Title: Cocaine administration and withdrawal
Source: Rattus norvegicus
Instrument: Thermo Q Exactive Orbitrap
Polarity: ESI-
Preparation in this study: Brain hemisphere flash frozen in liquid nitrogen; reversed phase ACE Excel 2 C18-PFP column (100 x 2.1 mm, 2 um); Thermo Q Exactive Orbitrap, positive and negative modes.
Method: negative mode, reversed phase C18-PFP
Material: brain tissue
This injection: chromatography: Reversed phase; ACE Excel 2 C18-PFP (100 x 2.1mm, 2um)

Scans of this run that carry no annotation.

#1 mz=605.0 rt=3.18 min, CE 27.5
```text
	414.2,"100"
	412.2,"13"
	588.2,"5"
	587.1,"3"
	397.2,"2"
	560.2,"2"
```

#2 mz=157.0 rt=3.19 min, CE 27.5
```text
	157.0,"100"
	112.9,"8"
	139.0,"6"
	129.1,"2"
	111.1,"1"
	127.1,"1"
	128.0,"1"
	71.0,"1"
	112.0,"1"
	99.0,"1"
	102.0,"1"
	141.1,"1"
	125.1,"1"
```

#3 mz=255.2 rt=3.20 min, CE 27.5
```text
	211.1,"100"
	236.9,"94"
	240.0,"91"
	236.2,"62"
	212.1,"62"
	226.1,"41"
	238.0,"39"
	224.1,"35"
	209.6,"32"
	255.3,"31"
	210.2,"27"
	245.8,"24"
	227.1,"22"
	197.9,"17"
	183.0,"17"
	225.0,"15"
	172.1,"13"
	198.9,"13"
	213.1,"10"
	166.2,"9"
	120.9,"9"
	96.9,"8"
```

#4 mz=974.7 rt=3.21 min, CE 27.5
```text
	952.5,"100"
	953.2,"88"
	930.9,"49"
	937.9,"28"
	943.8,"16"
	960.4,"15"
	959.7,"14"
	878.1,"7"
	956.8,"7"
	951.2,"7"
	955.9,"6"
	921.8,"6"
	954.0,"6"
	915.4,"6"
	887.2,"5"
	908.3,"5"
	840.9,"5"
	879.4,"4"
	862.4,"4"
	916.1,"4"
	938.7,"4"
	869.6,"3"
```

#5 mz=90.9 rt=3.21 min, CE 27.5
```text
	90.9,"100"
	71.0,"9"
	59.0,"6"
	88.9,"3"
```

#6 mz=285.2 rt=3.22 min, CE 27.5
```text
	131.0,"100"
	210.0,"68"
	241.2,"60"
	197.1,"41"
	211.2,"27"
	222.2,"27"
	266.3,"22"
	267.1,"20"
	242.2,"19"
	240.0,"14"
	194.0,"14"
	113.1,"11"
	255.1,"8"
	238.9,"7"
	223.3,"6"
	168.0,"5"
	224.2,"5"
	228.1,"5"
	193.1,"4"
	132.2,"4"
	114.1,"3"
	225.3,"3"
```

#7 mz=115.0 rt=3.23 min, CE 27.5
```text
	115.0,"100"
	70.9,"4"
	97.1,"1"
	86.9,"1"
```

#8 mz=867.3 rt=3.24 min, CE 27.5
```text
	793.8,"100"
	803.1,"66"
	802.5,"63"
	844.9,"60"
	845.7,"55"
	803.9,"42"
	785.8,"31"
	849.2,"26"
	858.1,"26"
	822.3,"20"
	618.2,"19"
	843.5,"17"
	787.3,"16"
	780.5,"14"
	836.6,"14"
	771.7,"13"
	754.1,"12"
	799.0,"12"
	847.6,"12"
	846.4,"10"
	834.9,"10"
	668.2,"9"
```

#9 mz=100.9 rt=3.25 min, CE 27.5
```text
	100.9,"100"
	56.9,"8"
	73.0,"1"
```

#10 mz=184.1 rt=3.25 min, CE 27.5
```text
	165.1,"100"
	139.0,"67"
	89.1,"27"
	141.0,"21"
	125.0,"11"
	140.0,"11"
	100.8,"10"
	167.1,"8"
	111.1,"7"
	68.9,"6"
	123.0,"6"
	155.1,"5"
	93.0,"5"
	73.0,"5"
	137.0,"4"
	87.1,"4"
	126.9,"4"
	135.3,"4"
	96.9,"4"
	152.9,"4"
	113.1,"3"
	109.1,"3"
```

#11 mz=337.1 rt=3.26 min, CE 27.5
```text
	293.2,"100"
	294.2,"7"
	292.1,"3"
```

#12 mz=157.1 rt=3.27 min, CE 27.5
```text
	157.0,"100"
	138.9,"11"
	113.0,"6"
	114.0,"2"
	128.9,"2"
	127.1,"1"
	127.9,"1"
	112.0,"1"
	125.0,"1"
	117.1,"1"
	101.0,"1"
	142.1,"1"
```

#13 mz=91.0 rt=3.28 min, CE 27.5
```text
	91.0,"100"
	70.9,"8"
	59.0,"5"
	88.9,"4"
```

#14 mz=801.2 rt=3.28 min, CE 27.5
```text
	689.9,"100"
	690.6,"88"
	739.9,"4"
	681.0,"3"
	667.9,"2"
	782.5,"2"
```

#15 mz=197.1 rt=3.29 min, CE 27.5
```text
	124.9,"100"
	181.0,"18"
	165.0,"17"
	179.0,"6"
	153.1,"6"
	154.0,"5"
	126.0,"3"
```

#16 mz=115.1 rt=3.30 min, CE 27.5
```text
	115.0,"100"
	70.9,"5"
	59.0,"1"
	86.9,"1"
```

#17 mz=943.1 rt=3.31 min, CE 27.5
```text
	925.7,"100"
	924.8,"95"
	539.3,"80"
	637.2,"63"
	934.1,"36"
	540.3,"28"
	638.3,"26"
	619.3,"24"
	920.3,"20"
	932.5,"20"
	912.6,"19"
	916.2,"17"
	899.0,"16"
	926.5,"15"
	908.6,"14"
	856.7,"13"
	910.0,"12"
	829.3,"12"
	750.3,"11"
	928.6,"11"
	897.7,"10"
	832.9,"10"
```

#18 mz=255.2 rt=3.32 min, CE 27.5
```text
	211.2,"100"
	237.1,"15"
	179.9,"13"
	212.1,"11"
	255.2,"9"
	74.0,"8"
	131.1,"7"
	197.3,"4"
	238.0,"4"
	193.1,"2"
	86.9,"2"
```

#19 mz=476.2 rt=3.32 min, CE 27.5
```text
	281.1,"100"
	194.2,"5"
	282.1,"4"
	458.2,"2"
```

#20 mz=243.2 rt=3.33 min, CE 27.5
```text
	225.1,"100"
	200.1,"32"
	181.2,"27"
	199.1,"25"
	226.9,"19"
	183.0,"10"
	226.1,"9"
	198.0,"6"
	182.2,"5"
	202.0,"4"
	223.2,"4"
	234.6,"4"
	211.0,"3"
	188.9,"3"
	201.1,"3"
	131.0,"3"
	137.0,"2"
	213.1,"2"
```

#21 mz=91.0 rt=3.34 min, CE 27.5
```text
	91.0,"100"
	71.0,"5"
	88.9,"4"
	59.0,"4"
```

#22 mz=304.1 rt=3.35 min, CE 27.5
```text
	260.1,"100"
	226.2,"3"
	173.0,"3"
```

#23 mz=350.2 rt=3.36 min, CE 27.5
```text
	263.1,"100"
	245.2,"22"
	211.1,"12"
	332.2,"3"
```

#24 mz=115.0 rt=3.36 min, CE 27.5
```text
	115.0,"100"
	70.9,"4"
	97.0,"3"
```

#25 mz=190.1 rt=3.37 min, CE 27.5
```text
	147.0,"100"
	190.1,"37"
	174.9,"17"
	148.0,"12"
	176.0,"2"
```

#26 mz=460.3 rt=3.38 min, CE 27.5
```text
	281.1,"100"
	282.0,"8"
	136.9,"2"
```

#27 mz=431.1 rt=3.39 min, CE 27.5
```text
	319.1,"100"
	349.1,"96"
	351.1,"84"
	305.1,"39"
	273.2,"37"
	350.2,"23"
	352.1,"18"
	275.2,"14"
	412.3,"14"
	320.1,"13"
	355.3,"11"
	241.2,"11"
	306.2,"10"
	290.2,"9"
	274.4,"8"
	413.2,"7"
	243.2,"6"
	318.2,"5"
	276.2,"5"
	287.1,"5"
	317.2,"5"
	387.1,"4"
```

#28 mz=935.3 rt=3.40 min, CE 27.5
```text
	637.1,"100"
	539.2,"84"
	619.2,"65"
	916.9,"51"
	926.0,"48"
	638.4,"40"
	540.3,"31"
	917.9,"28"
	620.3,"16"
	557.4,"11"
	857.6,"8"
	904.0,"8"
	911.5,"8"
	823.6,"7"
	822.2,"7"
	863.4,"6"
	903.1,"6"
	919.5,"5"
	639.4,"5"
	915.6,"5"
	918.8,"5"
	541.2,"5"
```

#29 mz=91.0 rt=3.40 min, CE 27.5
```text
	91.0,"100"
	58.9,"7"
	70.9,"6"
	88.9,"6"
```

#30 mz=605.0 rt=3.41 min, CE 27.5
```text
	414.1,"100"
	412.2,"16"
	588.2,"3"
	397.2,"2"
```

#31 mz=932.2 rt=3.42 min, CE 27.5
```text
	914.2,"100"
	915.1,"57"
	923.2,"17"
	821.0,"15"
	909.9,"14"
	909.1,"11"
	820.2,"10"
	900.2,"8"
	851.3,"5"
	822.0,"4"
	896.0,"4"
	899.3,"4"
	859.4,"4"
	901.2,"4"
	800.9,"4"
	810.1,"4"
	870.7,"3"
	841.2,"3"
	886.5,"2"
	906.3,"2"
	850.3,"2"
	739.7,"2"
```

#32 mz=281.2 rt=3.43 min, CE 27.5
```text
	263.1,"100"
	219.1,"2"
```

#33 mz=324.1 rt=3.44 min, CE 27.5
```text
	306.2,"100"
	205.1,"68"
	262.3,"31"
	280.1,"27"
	249.2,"25"
	307.3,"17"
	263.2,"9"
	281.3,"7"
	206.2,"6"
	283.4,"5"
	267.3,"5"
	304.9,"3"
	250.1,"3"
	310.1,"2"
	301.6,"2"
	260.3,"2"
```

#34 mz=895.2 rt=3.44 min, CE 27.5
```text
	880.1,"100"
	865.1,"84"
	871.2,"82"
	856.1,"25"
	872.1,"24"
	850.3,"23"
	880.9,"16"
	866.0,"13"
	877.1,"9"
	841.2,"5"
	862.1,"5"
	863.0,"5"
	851.1,"5"
	856.9,"4"
	787.3,"4"
	834.8,"3"
	877.9,"3"
	847.3,"2"
	783.7,"2"
	883.6,"2"
```

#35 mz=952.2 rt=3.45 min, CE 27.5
```text
	928.1,"100"
	922.2,"95"
	936.9,"58"
	937.5,"48"
	913.3,"39"
	907.1,"25"
	928.9,"24"
	923.1,"14"
	934.2,"12"
	919.6,"9"
	914.1,"6"
	892.1,"6"
	898.2,"5"
	844.6,"4"
	908.0,"3"
	899.2,"3"
	918.8,"3"
	904.1,"3"
	853.2,"2"
	935.0,"2"
```

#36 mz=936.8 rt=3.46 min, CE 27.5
```text
	905.8,"100"
	926.0,"5"
	906.7,"4"
	903.5,"4"
	913.3,"3"
	917.2,"3"
	637.0,"3"
	915.6,"3"
	926.7,"3"
```

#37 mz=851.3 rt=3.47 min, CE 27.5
```text
	739.6,"100"
	740.6,"23"
```

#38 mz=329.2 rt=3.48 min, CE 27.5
```text
	271.2,"100"
	311.2,"32"
	272.3,"17"
	312.2,"8"
	253.3,"5"
	285.3,"4"
	267.1,"4"
	254.2,"3"
```

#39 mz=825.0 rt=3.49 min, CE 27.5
```text
	765.1,"100"
	769.6,"73"
	760.5,"35"
	714.8,"27"
	811.6,"27"
	765.8,"22"
	717.1,"21"
	808.7,"19"
	713.5,"16"
	761.6,"13"
	717.8,"13"
	725.8,"11"
	796.4,"11"
	806.4,"11"
	483.8,"10"
	708.7,"9"
	799.3,"9"
	812.6,"8"
	706.2,"7"
	807.6,"7"
	792.7,"6"
	722.1,"6"
```

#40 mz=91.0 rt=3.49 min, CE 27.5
```text
	90.9,"100"
	71.0,"8"
	59.0,"5"
	89.0,"4"
```

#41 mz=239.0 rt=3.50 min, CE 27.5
```text
	195.0,"100"
	223.1,"44"
	220.9,"11"
	219.9,"11"
	194.4,"10"
	216.8,"3"
	151.0,"3"
	139.2,"3"
	167.2,"2"
	149.1,"2"
	207.0,"2"
	177.1,"2"
	152.0,"2"
```

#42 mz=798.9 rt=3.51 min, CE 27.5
```text
	765.4,"100"
	739.0,"55"
	743.6,"48"
	766.3,"26"
	779.5,"21"
	783.5,"18"
	699.5,"11"
	680.6,"10"
	760.6,"10"
	781.2,"10"
	642.6,"8"
	767.1,"8"
	782.8,"8"
	775.5,"8"
	735.8,"7"
	517.2,"7"
	710.3,"7"
	700.2,"6"
	679.7,"5"
	789.3,"5"
	785.2,"5"
	768.3,"5"
```

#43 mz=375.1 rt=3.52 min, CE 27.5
```text
	243.1,"100"
	331.1,"7"
	332.2,"4"
	315.1,"2"
```

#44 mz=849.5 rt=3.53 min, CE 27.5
```text
	816.1,"100"
	794.4,"16"
	760.9,"11"
	789.8,"9"
	812.0,"6"
	775.7,"5"
	804.1,"3"
	836.9,"3"
	817.7,"3"
	708.7,"2"
	815.5,"2"
	820.4,"2"
	767.3,"2"
	739.4,"2"
```

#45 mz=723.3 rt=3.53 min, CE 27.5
```text
	707.8,"100"
	712.1,"11"
	703.5,"10"
	696.7,"6"
	689.5,"5"
	667.2,"4"
	710.0,"4"
	710.9,"2"
	483.7,"2"
	704.3,"2"
```

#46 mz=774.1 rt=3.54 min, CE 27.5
```text
	758.3,"100"
	758.9,"86"
	754.3,"28"
	717.0,"7"
	762.6,"7"
	760.3,"6"
	763.3,"4"
	725.8,"4"
	749.6,"4"
	726.6,"3"
	761.0,"3"
	741.8,"3"
	483.8,"3"
```

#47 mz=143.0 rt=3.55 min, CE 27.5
```text
	143.0,"100"
	99.0,"3"
	124.9,"2"
	97.9,"1"
	115.1,"1"
	114.1,"1"
	97.0,"1"
	113.0,"1"
```

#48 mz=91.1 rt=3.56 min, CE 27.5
```text
	90.9,"100"
	71.0,"6"
	59.0,"5"
	89.0,"4"
```

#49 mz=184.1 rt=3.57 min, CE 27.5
```text
	164.9,"100"
	139.0,"78"
	89.0,"49"
	141.1,"32"
	101.0,"15"
	125.1,"14"
	155.1,"14"
	167.1,"11"
	140.1,"10"
	92.0,"8"
	96.9,"8"
	166.2,"8"
	109.0,"7"
	123.1,"7"
	153.0,"6"
	111.2,"5"
	57.1,"5"
	144.0,"4"
	168.0,"4"
	83.0,"4"
	124.1,"4"
	95.0,"3"
```

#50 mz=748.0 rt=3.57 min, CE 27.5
```text
	714.5,"100"
	732.5,"79"
	703.4,"79"
	737.0,"25"
	692.7,"19"
	689.1,"16"
	728.1,"10"
	708.6,"10"
	667.0,"9"
	709.6,"9"
	517.0,"8"
	711.4,"7"
	710.5,"7"
	704.2,"6"
	699.3,"5"
	733.5,"5"
	506.8,"4"
	721.2,"4"
	691.6,"3"
	715.3,"3"
	697.7,"3"
	717.1,"2"
```

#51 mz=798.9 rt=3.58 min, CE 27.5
```text
	765.2,"100"
	754.7,"98"
	783.4,"37"
	766.0,"17"
	787.5,"14"
	760.8,"13"
	775.5,"10"
	788.4,"9"
	750.0,"8"
	753.9,"8"
	778.9,"5"
	767.2,"4"
	776.3,"4"
	516.9,"4"
	784.3,"4"
	708.3,"3"
	660.3,"3"
	507.0,"3"
	661.4,"3"
	693.5,"2"
```

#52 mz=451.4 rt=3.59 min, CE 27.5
```text
	225.1,"100"
	433.4,"55"
	434.4,"13"
	367.3,"13"
	226.1,"10"
	333.3,"3"
	351.3,"3"
	309.2,"2"
	368.3,"2"
```

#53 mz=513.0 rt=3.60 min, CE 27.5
```text
	451.4,"100"
	495.3,"24"
	493.9,"24"
	468.3,"18"
	300.5,"9"
	429.3,"8"
	469.5,"8"
	241.2,"6"
	416.3,"6"
	414.2,"5"
	321.1,"5"
	492.8,"5"
	425.2,"5"
	268.2,"4"
	450.3,"4"
	406.3,"4"
	424.2,"4"
	217.1,"4"
	496.2,"3"
	426.5,"3"
	452.8,"3"
	227.1,"3"
```

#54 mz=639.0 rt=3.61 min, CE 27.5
```text
	603.3,"100"
	626.2,"83"
	612.0,"49"
	516.8,"45"
	629.8,"19"
	618.2,"11"
	612.7,"10"
	622.6,"10"
	600.0,"10"
	626.9,"10"
	604.0,"6"
	527.2,"5"
	472.1,"4"
	594.7,"4"
	472.8,"3"
	510.6,"3"
	608.5,"3"
	542.0,"3"
	506.6,"3"
	628.8,"2"
	593.3,"2"
	620.3,"2"
```

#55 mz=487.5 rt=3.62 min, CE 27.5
```text
	412.3,"100"
	469.3,"84"
	443.2,"81"
	451.4,"60"
	442.2,"45"
	413.3,"45"
	411.5,"42"
	426.6,"38"
	425.3,"35"
	468.4,"30"
	444.2,"23"
	374.2,"19"
	452.5,"17"
	424.3,"15"
	441.1,"14"
	353.2,"14"
	369.4,"14"
	471.2,"13"
	407.5,"12"
	393.2,"10"
	238.2,"9"
	285.1,"9"
```

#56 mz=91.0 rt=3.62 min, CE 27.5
```text
	90.9,"100"
	70.9,"7"
	88.9,"6"
	59.0,"5"
	75.1,"1"
```

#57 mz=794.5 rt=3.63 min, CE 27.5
```text
	785.4,"100"
	786.2,"64"
	776.7,"23"
	777.4,"8"
	760.8,"7"
	750.0,"6"
	742.6,"5"
	743.5,"5"
	671.7,"3"
	685.7,"3"
	717.7,"3"
	661.1,"3"
	762.1,"2"
	741.9,"2"
```

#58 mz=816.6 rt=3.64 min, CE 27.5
```text
	800.8,"100"
	807.5,"44"
	753.1,"35"
	579.3,"32"
	796.6,"30"
	806.4,"29"
	795.7,"27"
	491.8,"25"
	757.7,"21"
	805.4,"20"
	792.2,"18"
	797.6,"17"
	803.2,"15"
	794.7,"11"
	785.4,"10"
	804.4,"10"
	779.5,"10"
	456.5,"9"
	801.6,"9"
	446.1,"8"
	780.3,"8"
	663.3,"7"
```

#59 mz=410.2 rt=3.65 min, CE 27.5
```text
	392.2,"100"
	263.1,"58"
	281.1,"55"
	127.9,"25"
	393.3,"17"
	264.2,"13"
	219.2,"12"
	282.1,"7"
	366.1,"6"
	367.3,"6"
	329.0,"6"
	330.2,"4"
	220.3,"3"
	348.3,"3"
	154.1,"3"
	374.7,"3"
	365.4,"2"
```

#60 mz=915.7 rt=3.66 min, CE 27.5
```text
	906.7,"100"
	907.7,"15"
	898.5,"9"
	897.4,"4"
	838.0,"3"
	871.6,"2"
```
